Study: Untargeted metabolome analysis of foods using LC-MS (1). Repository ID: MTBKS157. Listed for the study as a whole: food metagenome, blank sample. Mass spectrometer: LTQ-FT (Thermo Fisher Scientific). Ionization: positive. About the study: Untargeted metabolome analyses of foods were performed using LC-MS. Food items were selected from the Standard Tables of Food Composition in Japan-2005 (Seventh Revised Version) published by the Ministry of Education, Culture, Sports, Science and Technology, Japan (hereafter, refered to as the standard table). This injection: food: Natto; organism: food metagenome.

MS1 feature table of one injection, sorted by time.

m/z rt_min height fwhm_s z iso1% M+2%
261.650 34.18 3.1e5 8 - - -
443.287 34.18 2.7e5 15 - - -
690.587 34.18 2.7e5 7 - - -
669.394 34.18 2.7e5 13 1 51 -
613.857 34.18 2.7e5 9 - - -
346.234 34.18 2.6e5 12 - - -
716.686 34.18 2.4e5 11 - - -
584.541 34.18 2.2e5 14 - - -
744.342 34.18 2.0e5 17 - - -
844.407 34.20 4.0e5 11 1 34 -
544.262 34.20 2.9e5 15 1 35 -
615.299 34.20 2.8e5 15 1 38 -
743.377 34.20 2.4e5 9 1 55 -
717.349 34.20 1.9e5 16 - - -
701.326 34.23 3.3e5 11 1 62 -
424.972 34.23 2.6e5 25 - - -
394.618 34.23 2.5e5 13 - - -
263.139 34.23 2.2e5 8 - - -
550.335 34.25 4.6e5 9 - - -
275.671 34.25 3.5e5 7 - - -
871.490 34.27 7.3e5 12 1 42 -
265.155 34.27 5.6e5 11 1 14 -
488.249 34.27 3.2e5 8 2 54 -
236.127 34.27 3.2e5 35 - - -
424.172 34.27 2.9e5 11 1 23 -
633.310 34.27 2.7e5 16 - - -
616.283 34.27 2.3e5 20 - - -
975.491 34.27 2.0e5 15 1 67 -
535.822 34.27 2.0e5 12 - - -
575.304 34.30 6.8e5 19 - - -
346.197 34.32 3.6e5 17 - - -
808.401 34.32 2.9e5 21 - - -
496.581 34.32 2.9e5 13 - - -
613.808 34.32 2.1e5 8 - - -
690.549 34.34 4.5e5 6 - - -
487.288 34.34 4.4e5 18 - - -
789.194 34.34 3.4e5 6 - - -
552.443 34.34 2.8e5 7 - - -
588.278 34.34 2.4e5 15 - - -
424.959 34.34 1.9e5 7 - - -
565.177 34.37 5.5e5 15 - - -
404.703 34.39 5.7e5 21 2 49 -
645.346 34.39 5.4e5 13 1 32 -
345.213 34.39 5.4e5 15 - - -
335.179 34.39 2.5e5 11 - - -
450.217 34.39 2.1e5 19 - - -
675.332 34.39 2.0e5 13 - - -
263.139 34.41 7.8e5 11 1 13 -
600.312 34.41 3.7e5 10 2 63 -
920.752 34.41 2.0e5 30 - - -
343.190 34.44 2.2e5 17 - - -
517.275 34.44 1.9e5 7 - - -
509.261 34.46 7.4e5 19 - - -
613.844 34.46 4.9e5 10 - - -
401.287 34.46 4.5e5 8 - - -
789.222 34.46 3.7e5 29 - - -
552.461 34.46 3.2e5 10 - - -
656.362 34.46 2.9e5 11 - - -
460.386 34.46 2.1e5 10 - - -
502.237 34.46 1.9e5 10 - - -
650.304 34.46 1.9e5 31 - - -
703.363 34.48 4.8e5 19 1 32 -
887.412 34.48 2.7e5 16 1 68 -
394.621 34.48 2.1e5 12 - - -
286.194 34.51 3.5e5 7 - - -
837.328 34.51 2.6e5 13 1 34 -
661.287 34.51 2.3e5 16 1 30 -
358.197 34.51 2.2e5 12 - - -
530.283 34.53 5.6e5 19 - - -
526.324 34.53 5.3e5 15 1 25 -
690.592 34.53 4.3e5 8 - - -
1235.558 34.53 4.0e5 11 1 44 -
613.862 34.53 3.9e5 7 - - -
544.298 34.53 3.8e5 15 - - -
634.851 34.53 3.1e5 32 - - -
366.166 34.53 2.6e5 15 - - -
295.129 34.53 2.4e5 8 - - -
571.382 34.53 2.3e5 8 - - -
602.315 34.53 2.2e5 17 - - -
688.389 34.53 2.2e5 12 - - -
559.345 34.55 4.3e5 13 1 25 -
549.253 34.55 2.3e5 29 1 36 -
829.936 34.55 2.1e5 13 2 77 -
607.273 34.57 4.3e5 12 1 32 -
588.299 34.57 2.6e5 13 - - -
407.265 34.57 2.2e5 13 - - -
424.978 34.57 2.1e5 16 - - -
318.202 34.59 6.5e5 17 - - -
634.349 34.59 4.4e5 24 - - -
295.129 34.59 3.8e5 12 - - -
618.325 34.59 2.9e5 9 - - -
599.035 34.59 2.2e5 23 - - -
504.743 34.59 2.0e5 9 - - -
522.801 34.61 3.6e5 10 - - -
513.304 34.61 2.4e5 9 - - -
795.861 34.61 2.1e5 27 - - -
573.304 34.64 2.4e5 28 - - -
944.471 34.64 2.0e5 16 - - -
295.165 34.68 6.1e5 35 1 20 -
933.433 34.68 2.7e5 11 1 53 -
598.533 34.68 2.3e5 32 - - -
744.342 34.68 2.2e5 11 - - -
914.512 34.68 2.1e5 20 1 49 -
714.477 34.68 1.9e5 13 - - -
749.369 34.70 7.8e5 9 1 30 -
326.207 34.70 2.7e5 47 - - -
444.282 34.70 2.6e5 12 - - -
840.446 34.70 2.4e5 38 - - -
545.276 34.70 2.1e5 9 - - -
743.373 34.70 2.0e5 7 - - -
402.260 34.73 4.7e5 9 - - -
712.331 34.73 4.2e5 11 2 63 -
720.429 34.73 3.5e5 11 1 35 -
532.298 34.73 2.3e5 28 - - -
546.314 34.73 2.2e5 13 - - -
773.515 34.73 1.9e5 8 - - -
372.190 34.73 1.9e5 7 - - -
302.207 34.75 2.7e5 12 - - -
616.283 34.75 2.3e5 9 - - -
615.299 34.75 2.1e5 11 - - -
798.044 34.75 1.9e5 20 - - -
708.823 34.77 5.7e5 8 1 44 -
545.294 34.77 4.6e5 13 1 22 -
457.215 34.77 4.6e5 8 - - -
598.785 34.77 3.6e5 19 - - -
588.278 34.77 3.1e5 11 1 52 -
443.287 34.77 2.8e5 12 - - -
616.330 34.77 2.0e5 12 - - -
839.452 34.79 6.0e5 54 - - -
424.208 34.79 4.8e5 16 1 25 -
1008.521 34.79 3.3e5 46 - - -
634.357 34.79 3.1e5 11 1 45 -
496.915 34.79 2.0e5 16 - - -
574.780 34.79 2.0e5 38 - - -
808.400 34.82 4.9e5 15 1 41 -
565.177 34.82 4.3e5 11 - - -
343.717 34.82 3.6e5 9 2 26 -
686.428 34.82 2.6e5 11 - - -
294.642 34.82 2.0e5 12 - - -
708.825 34.84 6.8e5 19 2 64 -
690.538 34.84 4.9e5 12 - - -
613.815 34.84 4.5e5 8 - - -
913.426 34.84 4.1e5 15 1 61 -
789.183 34.84 3.2e5 13 - - -
552.435 34.84 2.9e5 9 - - -
1019.492 34.84 2.8e5 46 - - -
424.954 34.84 2.7e5 17 - - -
690.332 34.84 2.5e5 12 - - -
518.461 34.84 2.5e5 646 - - -
447.245 34.84 2.4e5 12 - - -
441.720 34.84 2.1e5 9 - - -
262.119 34.84 2.1e5 12 - - -
882.434 34.84 2.0e5 11 - - -
315.657 34.84 2.0e5 12 - - -
288.192 34.86 5.3e5 12 1 18 -
346.197 34.86 3.6e5 23 - - -
650.304 34.86 2.6e5 11 - - -
887.413 34.86 2.2e5 12 - - -
1146.568 34.86 2.0e5 26 - - -
773.369 34.88 7.9e5 15 1 34 -
457.216 34.88 5.9e5 9 2 45 -
395.235 34.88 2.7e5 8 - - -
351.166 34.88 2.5e5 11 - - -
690.553 34.90 5.4e5 12 - - -
830.406 34.90 3.8e5 9 1 44 -
570.320 34.90 3.3e5 32 2 43 -
415.706 34.90 3.2e5 9 2 45 -
392.218 34.90 2.4e5 15 - - -
569.292 34.90 2.1e5 20 - - -
805.458 34.93 6.2e5 9 1 33 -
789.199 34.93 3.7e5 28 - - -
1381.058 34.93 2.8e5 17 - - -
396.213 34.93 2.8e5 9 - - -
1148.525 34.93 2.6e5 13 1 63 -
602.297 34.93 2.2e5 13 - - -
920.727 34.93 2.1e5 7 - - -
530.282 34.95 6.5e5 12 1 26 -
403.232 34.95 5.6e5 12 2 52 -
703.363 34.95 4.4e5 13 1 39 -
424.969 34.95 2.8e5 13 - - -
640.265 34.95 2.5e5 17 - - -
519.281 34.97 7.0e5 17 - - -
245.184 34.97 5.5e5 7 - - -
406.747 34.97 4.7e5 8 2 35 -
450.217 34.97 4.4e5 12 2 43 -
899.428 34.97 2.9e5 26 - - -
570.292 34.97 2.3e5 8 - - -
840.458 34.97 2.1e5 40 - - -
712.331 34.99 6.1e5 8 2 64 -
292.129 34.99 4.5e5 15 1 19 -
652.018 34.99 3.5e5 18 3 77 -
552.446 34.99 3.3e5 13 - - -
888.397 34.99 3.2e5 16 - - -
538.233 34.99 2.8e5 9 - - -
394.610 34.99 2.7e5 24 - - -
424.963 34.99 2.7e5 15 - - -
435.272 34.99 2.4e5 14 - - -
627.314 35.02 2.6e5 9 - - -
812.488 35.02 2.5e5 8 1 43 -
489.365 35.04 7.2e5 12 1 31 -
1075.492 35.04 3.5e5 12 1 39 -
493.266 35.04 2.4e5 14 - - -
285.668 35.04 1.9e5 9 - - -
690.540 35.06 5.2e5 12 - - -
532.298 35.06 4.2e5 14 1 19 -
552.429 35.06 3.1e5 8 - - -
424.951 35.06 2.7e5 15 - - -
461.249 35.06 2.2e5 16 - - -
460.362 35.06 2.1e5 10 - - -
572.402 35.08 6.4e5 14 1 35 -
328.721 35.08 3.1e5 8 - - -
407.265 35.08 2.3e5 8 - - -
601.356 35.11 3.2e5 10 1 41 -
394.603 35.11 2.5e5 22 - - -
329.149 35.11 2.2e5 15 - - -
1348.910 35.11 2.1e5 91 - - -
479.250 35.13 6.2e5 13 1 23 -
613.816 35.13 5.4e5 15 - - -
359.229 35.13 3.8e5 10 - - -
552.437 35.13 3.3e5 12 - - -
1381.026 35.13 2.7e5 8 - - -
424.957 35.13 2.7e5 27 - - -
573.273 35.13 2.3e5 17 - - -
460.369 35.13 2.2e5 24 - - -
857.509 35.13 2.0e5 11 - - -
502.219 35.13 1.9e5 15 - - -
432.245 35.15 5.3e5 11 - - -
431.287 35.15 4.2e5 9 - - -
789.186 35.15 3.9e5 12 - - -
652.353 35.15 3.1e5 7 3 68 -
530.319 35.15 3.0e5 15 1 29 -
600.805 35.15 2.5e5 22 - - -
276.134 35.15 2.4e5 11 - - -
555.278 35.15 1.9e5 18 - - -
295.129 35.18 3.9e5 16 - - -
434.751 35.18 3.2e5 7 - - -
690.527 35.20 5.8e5 7 - - -
613.805 35.20 5.5e5 7 - - -
744.488 35.20 4.3e5 12 1 50 -
566.652 35.20 4.0e5 7 - - -
345.213 35.20 3.4e5 13 - - -
733.374 35.20 2.5e5 20 - - -
603.299 35.22 4.3e5 20 1 28 -
645.346 35.22 4.0e5 13 1 35 -
573.304 35.22 3.6e5 29 - - -
276.134 35.22 2.8e5 19 - - -
295.165 35.25 6.8e5 10 - - -
518.266 35.25 6.2e5 14 2 41 -
690.551 35.25 6.1e5 32 - - -
613.825 35.25 5.8e5 17 - - -
962.240 35.25 5.2e5 784 - - -
959.673 35.25 4.2e5 633 - - -
552.445 35.25 4.2e5 15 - - -
561.193 35.25 3.7e5 836 - - -
500.319 35.25 3.6e5 13 - - -
394.607 35.25 2.9e5 18 - - -
481.132 35.25 2.6e5 699 - - -
920.735 35.25 2.2e5 26 - - -
518.251 35.25 2.2e5 11 - - -
537.299 35.25 1.9e5 11 3 90 -
435.224 35.27 6.0e5 17 1 19 -
843.093 35.27 5.8e5 691 - - -
773.369 35.27 4.9e5 11 - - -
789.197 35.27 4.2e5 13 - - -
561.288 35.27 3.3e5 7 - - -
333.156 35.27 2.4e5 13 - - -
408.213 35.27 2.2e5 11 - - -
1104.854 35.27 2.2e5 22 - - -
845.074 35.27 2.1e5 230 - - -
733.710 35.27 2.0e5 28 - - -
1343.872 35.27 2.0e5 396 - - -
690.563 35.30 5.5e5 19 - - -
613.835 35.30 5.2e5 21 - - -
316.223 35.30 4.0e5 8 - - -
393.739 35.30 2.0e5 11 - - -
648.009 35.32 4.7e5 18 - - -
424.208 35.32 4.5e5 11 - - -
682.009 35.32 3.8e5 14 3 79 -
682.672 35.32 3.7e5 16 - - -
815.525 35.32 2.1e5 12 - - -
483.720 35.32 2.0e5 636 - - -
566.318 35.34 6.3e5 17 3 75 -
964.821 35.34 5.9e5 858 - - -
562.950 35.34 5.2e5 895 - - -
794.467 35.34 5.0e5 11 1 47 -
531.314 35.34 3.9e5 12 1 32 -
817.505 35.34 2.7e5 13 1 45 -
424.959 35.34 2.7e5 13 - - -
263.142 35.34 2.6e5 8 - - -
460.373 35.34 2.4e5 31 - - -
400.671 35.34 2.3e5 7 - - -
920.721 35.34 2.1e5 12 - - -
628.404 35.34 2.1e5 8 - - -
480.489 35.34 1.9e5 488 - - -
665.363 35.36 5.3e5 8 - - -
1381.056 35.36 3.0e5 22 - - -
433.134 35.36 2.8e5 18 - - -
931.439 35.39 2.3e5 33 - - -
500.272 35.39 2.3e5 21 - - -
561.289 35.41 5.5e5 16 1 29 -
677.019 35.41 4.0e5 796 - - -
552.455 35.41 3.2e5 21 - - -
288.192 35.41 2.6e5 22 - - -
1075.494 35.41 2.2e5 9 - - -
632.820 35.41 1.9e5 15 2 59 -
1121.515 35.43 7.1e5 11 1 42 -
647.675 35.43 5.1e5 18 1 26 -
682.337 35.43 4.4e5 11 1 25 -
727.292 35.43 3.2e5 12 1 37 -
262.118 35.43 2.9e5 14 - - -
552.440 35.43 2.4e5 19 - - -
408.213 35.43 2.3e5 9 - - -
418.232 35.43 2.2e5 15 - - -
600.805 35.45 3.5e5 12 - - -
613.854 35.45 3.5e5 11 - - -
648.343 35.45 3.1e5 11 - - -
769.410 35.45 3.0e5 43 1 52 -
424.978 35.45 2.3e5 9 - - -
265.155 35.45 2.1e5 17 - - -
500.354 35.45 2.0e5 5 - - -
394.623 35.45 2.0e5 12 - - -
548.293 35.48 5.9e5 8 1 24 -
302.207 35.48 4.9e5 11 1 20 -
538.233 35.48 3.4e5 11 1 33 -
424.972 35.48 3.1e5 7 - - -
603.319 35.48 2.9e5 16 - - -
1381.097 35.48 2.8e5 10 - - -
522.292 35.48 2.7e5 11 - - -
854.439 35.48 2.6e5 9 - - -
460.387 35.48 2.2e5 15 - - -
502.244 35.48 2.1e5 14 - - -
967.416 35.50 4.4e5 857 - - -
332.218 35.50 4.3e5 11 - - -
493.266 35.50 4.2e5 14 1 34 -
449.203 35.50 2.7e5 9 - - -
559.310 35.50 2.2e5 12 - - -
681.309 35.50 2.1e5 15 1 38 -
435.272 35.50 2.0e5 7 - - -
748.640 35.52 3.8e5 626 - - -
794.468 35.52 3.7e5 8 1 47 -
1149.594 35.52 3.6e5 12 1 72 -
859.515 35.52 3.6e5 11 1 37 -
839.159 35.52 2.6e5 610 - - -
966.116 35.52 2.2e5 727 - - -
543.314 35.52 2.1e5 7 - - -
450.222 35.52 2.0e5 31 - - -
614.738 35.54 4.8e5 863 - - -
674.330 35.54 4.3e5 13 2 52 -
612.644 35.54 4.2e5 660 - - -
1127.631 35.54 3.5e5 738 - - -
1122.353 35.54 2.9e5 782 - - -
610.564 35.54 2.8e5 823 - - -
421.208 35.54 2.5e5 18 - - -
394.607 35.54 2.5e5 14 - - -
831.521 35.54 2.5e5 8 - - -
761.421 35.54 2.5e5 7 - - -
560.330 35.54 2.5e5 29 - - -
802.511 35.54 2.4e5 13 - - -
572.330 35.54 2.2e5 11 - - -
845.501 35.54 2.0e5 11 - - -
1104.868 35.54 2.0e5 13 - - -
671.351 35.54 1.9e5 10 - - -
346.197 35.57 5.9e5 15 1 16 -
801.510 35.57 5.0e5 14 1 32 -
750.201 35.57 5.0e5 633 - - -
747.085 35.57 4.2e5 749 - - -
1100.514 35.57 3.3e5 14 1 52 -
932.437 35.57 2.7e5 11 - - -
424.964 35.57 2.6e5 26 - - -
615.790 35.57 2.4e5 624 - - -
1353.989 35.57 2.1e5 192 - - -
587.304 35.57 1.9e5 13 - - -
500.284 35.59 4.3e5 29 - - -
573.304 35.59 3.5e5 16 1 46 -
501.287 35.59 3.3e5 13 - - -
934.526 35.59 2.2e5 11 - - -
518.835 35.59 2.1e5 613 - - -
518.282 35.59 1.9e5 29 - - -
915.553 35.59 1.9e5 10 - - -
916.574 35.62 5.5e5 10 1 34 -
416.251 35.62 3.2e5 13 - - -
1125.866 35.62 2.7e5 628 - - -
674.480 35.62 2.1e5 332 - - -
405.213 35.62 2.1e5 25 - - -
543.314 35.62 1.9e5 15 - - -
488.273 35.64 6.0e5 23 - - -
1037.447 35.64 6.0e5 17 1 65 22
605.269 35.64 5.8e5 18 - - -
690.332 35.64 3.0e5 18 - - -
846.067 35.64 2.5e5 784 - - -
617.315 35.64 2.3e5 15 - - -
744.488 35.64 2.1e5 18 1 48 -
518.088 35.64 1.9e5 655 - - -
685.389 35.66 5.3e5 13 1 29 -
1104.489 35.66 4.9e5 21 - - -
972.455 35.66 1.9e5 15 - - -
500.285 35.69 3.5e5 14 - - -
474.256 35.69 3.5e5 26 - - -
603.299 35.69 3.1e5 13 - - -
424.965 35.69 2.8e5 18 - - -
